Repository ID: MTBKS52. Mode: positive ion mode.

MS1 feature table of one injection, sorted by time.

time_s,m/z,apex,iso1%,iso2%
746,110.510,5.3e0,-,-
747,269.225,1.4e1,-,-
747,165.988,2.1e1,-,-
747,114.019,1.2e1,-,-
747,468.401,7.1e0,-,-
748,100.014,1.4e1,-,-
748,125.968,1.4e1,-,-
748,178.990,9.1e0,-,-
748,415.231,9.0e0,-,-
749,523.355,3.2e1,-,-
749,112.966,9.1e0,-,-
750,111.983,1.3e1,-,-
750,143.964,3.4e1,-,-
750,243.887,2.1e1,-,-
751,110.020,4.1e1,-,-
751,101.072,1.7e1,-,-
751,512.420,1.4e1,-,-
751,561.405,7.1e0,-,-
752,284.906,6.4e0,-,-
753,165.991,2.5e1,-,-
753,130.969,1.5e1,-,-
753,600.464,8.1e0,-,-
753,241.891,2.3e1,-,-
754,142.993,1.6e1,-,-
754,165.984,2.5e1,-,-
754,223.993,2.2e1,-,-
754,480.308,1.6e1,-,-
754,101.008,7.1e0,-,-
755,141.986,3.0e1,-,-
755,480.319,1.6e1,-,-
755,143.960,3.8e1,-,-
755,128.951,2.1e1,-,-
755,101.508,1.3e1,-,-
755,156.995,1.2e1,-,-
756,144.984,1.4e1,-,-
757,130.011,1.0e1,-,-
757,102.129,8.4e0,-,-
757,380.342,7.1e0,-,-
757,110.019,4.5e1,-,-
758,140.999,2.8e1,-,-
758,357.270,6.1e0,-,-
758,114.977,5.1e0,-,-
759,512.413,2.0e1,-,-
759,112.963,1.5e1,-,-
759,140.956,1.3e1,-,-
759,138.973,9.1e0,-,-
760,110.518,8.1e0,-,-
760,482.412,7.1e0,-,-
760,137.967,1.6e1,-,-
760,468.388,1.5e1,-,-
760,245.884,9.1e0,-,-
760,112.122,5.1e0,-,-
761,111.982,1.0e1,-,-
761,101.012,7.1e0,-,-
761,141.961,4.6e1,-,-
762,154.967,2.2e1,18,-
763,407.324,9.1e0,-,-
763,182.970,3.4e1,-,-
764,158.008,1.9e1,-,-
764,335.270,1.8e1,-,-
764,337.280,4.5e1,-,-
764,154.975,2.3e1,-,-
764,452.393,1.3e1,-,-
764,385.292,9.1e0,-,-
765,143.964,3.9e1,-,-
765,509.287,1.7e1,-,-
765,114.969,7.1e0,-,-
765,112.088,6.1e0,-,-
766,140.958,1.1e1,-,-
766,114.015,1.0e1,-,-
766,565.212,8.1e0,-,-
766,306.905,6.8e0,-,-
767,468.392,2.0e1,-,-
767,171.987,6.1e0,-,-
767,380.337,1.2e1,-,-
768,109.022,6.1e0,-,-
768,101.013,1.0e1,-,-
768,256.927,5.5e0,-,-
769,115.966,3.4e1,-,-
769,338.283,2.0e1,-,-
769,138.980,1.4e1,-,-
769,108.961,6.1e0,-,-
770,223.990,2.6e1,-,-
770,101.071,1.7e1,-,-
770,140.997,2.9e1,-,-
770,165.988,2.7e1,-,-
770,117.964,1.5e1,-,-
770,111.978,7.1e0,-,-
771,156.993,1.4e1,-,-
771,201.979,6.3e0,-,-
771,110.522,7.1e0,-,-
772,182.966,3.5e1,-,-
772,158.006,1.7e1,-,-
772,128.951,1.6e1,-,-
772,112.962,1.4e1,-,-
773,142.994,1.7e1,-,-
773,509.297,1.4e1,-,-
774,363.305,1.9e1,-,-
774,284.912,1.0e1,-,-
775,385.289,2.0e1,-,-
775,128.956,1.8e1,-,-
777,182.968,4.0e1,-,-
777,115.962,2.9e1,-,-
777,112.518,2.7e1,-,-
777,711.470,1.3e1,-,-
777,241.889,2.4e1,-,-
777,137.969,1.3e1,-,-
777,102.124,6.1e0,-,-
778,113.017,2.7e1,-,-
778,143.961,4.5e1,-,-
778,380.332,1.5e1,-,-
778,149.024,6.1e0,-,-
779,145.960,1.7e1,-,-
779,245.882,1.4e1,-,-
779,380.344,9.1e0,-,-
779,139.027,7.1e0,-,-
779,141.961,4.5e1,-,-
779,138.971,1.3e1,-,-
779,101.067,1.2e1,-,-
780,112.968,1.2e1,-,-
781,100.013,1.9e1,-,-
781,141.983,3.8e1,-,-
782,115.966,3.3e1,-,-
782,223.992,2.8e1,-,-
782,338.287,1.8e1,-,-
782,111.966,7.3e0,-,-
783,243.887,2.5e1,-,-
783,509.284,1.6e1,38,-
784,465.216,2.5e1,-,-
784,114.021,7.7e0,-,-
784,169.981,7.1e0,-,-
784,531.398,4.9e1,-,-
784,873.518,1.8e1,-,-
785,465.227,2.6e1,-,-
785,895.504,1.8e1,-,-
785,130.967,1.0e1,-,-
785,711.471,2.3e1,-,-
785,165.985,1.3e1,-,-
785,364.343,1.0e1,-,-
786,385.294,1.7e1,-,-
786,128.950,1.3e1,-,-
786,110.518,9.0e0,-,-
786,256.922,7.8e0,-,-
786,100.959,7.1e0,-,-
786,184.987,4.8e1,-,-
786,154.974,2.1e1,-,-
786,138.986,1.1e1,-,-
786,108.966,8.1e0,-,-
787,137.966,1.7e1,-,-
787,113.964,4.1e1,-,-
787,241.888,2.6e1,-,-
787,394.356,7.1e0,-,-
788,140.997,4.0e1,-,-
788,223.988,2.1e1,-,-
788,158.002,1.1e1,-,-
788,245.877,1.1e1,-,-
789,141.962,4.7e1,-,-
789,113.017,3.4e1,-,-
789,112.518,2.9e1,-,-
789,101.008,1.1e1,-,-
790,182.968,4.3e1,-,-
790,101.507,1.2e1,-,-
790,353.262,1.1e1,-,-
790,363.309,8.1e0,-,-
792,112.958,1.0e1,-,-
793,149.948,6.1e0,-,-
793,125.966,1.5e1,-,-
794,124.962,6.1e0,-,-
795,243.886,2.9e1,-,-
795,117.963,1.9e1,-,-
796,158.965,3.6e1,-,-
796,241.890,2.9e1,-,-
796,145.957,1.9e1,-,-
796,114.015,1.1e1,-,-
796,146.988,5.1e0,-,-
798,482.401,7.1e0,-,-
799,137.966,1.6e1,-,-
799,509.277,9.9e0,-,-
799,139.022,6.1e0,-,-
799,124.965,1.0e1,-,-
800,313.912,1.3e1,-,-
800,142.997,1.3e1,-,-
800,274.861,6.1e0,-,-
800,380.322,6.4e0,-,-
801,302.971,2.1e1,-,-
801,195.992,5.3e0,-,-
801,291.609,1.1e1,-,-
802,482.406,1.5e1,-,-
802,245.874,9.1e0,-,-
802,101.510,9.1e0,-,-
802,101.071,1.4e1,-,-
802,271.091,1.3e1,-,-
803,312.261,4.6e1,-,-
804,186.976,3.4e1,-,-
804,144.979,1.6e1,-,-
804,143.960,4.3e1,-,-
805,243.886,2.9e1,-,-
805,291.619,1.1e1,-,-
805,117.963,1.6e1,-,-
805,435.249,1.1e1,-,-
